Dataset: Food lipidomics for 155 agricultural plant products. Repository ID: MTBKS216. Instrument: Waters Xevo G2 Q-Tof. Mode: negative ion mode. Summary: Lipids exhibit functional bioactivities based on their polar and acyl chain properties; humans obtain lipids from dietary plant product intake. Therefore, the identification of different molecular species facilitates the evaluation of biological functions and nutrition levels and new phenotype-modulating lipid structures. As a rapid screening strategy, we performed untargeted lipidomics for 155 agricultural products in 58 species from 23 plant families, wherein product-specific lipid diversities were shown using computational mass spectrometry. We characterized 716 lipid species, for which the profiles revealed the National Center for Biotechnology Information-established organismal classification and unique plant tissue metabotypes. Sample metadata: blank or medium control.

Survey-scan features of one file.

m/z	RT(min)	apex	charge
144.882	4.29	2.8e2	-
134.862	4.29	1.4e2	-
138.018	4.29	1.3e2	-
187.942	4.29	1.3e2	-
428.630	4.30	1.1e2	-
186.855	4.30	1.8e2	-
669.456	4.31	2.5e2	-
180.918	4.31	1.1e2	-
318.708	4.33	9.4e1	-
160.845	4.33	4.0e2	-
670.434	4.33	1.4e2	-
106.042	4.33	1.8e2	-
136.050	4.33	1.1e2	-
194.926	4.34	8.6e1	-
297.870	4.34	1.9e2	-
318.726	4.34	1.3e2	-
194.922	4.34	1.2e2	-
164.833	4.35	1.6e2	-
432.629	4.35	1.2e2	-
146.963	4.35	9.2e1	-
189.858	4.36	3.0e2	-
257.819	4.36	2.8e2	-
123.058	4.36	1.5e2	-
121.041	4.36	1.1e2	-
141.870	4.37	1.9e2	-
199.803	4.38	2.5e2	-
142.881	4.38	2.2e2	-
320.721	4.38	3.3e2	-
694.460	4.38	1.9e2	-
137.010	4.38	2.0e2	-
162.836	4.39	2.8e2	-
255.822	4.39	2.3e2	-
174.955	4.40	2.7e2	-
324.710	4.40	1.8e2	-
696.466	4.41	2.1e2	-
189.859	4.41	1.7e2	-
164.837	4.41	1.7e2	-
261.891	4.41	2.1e2	-
134.867	4.42	1.6e2	-
320.714	4.42	2.1e2	-
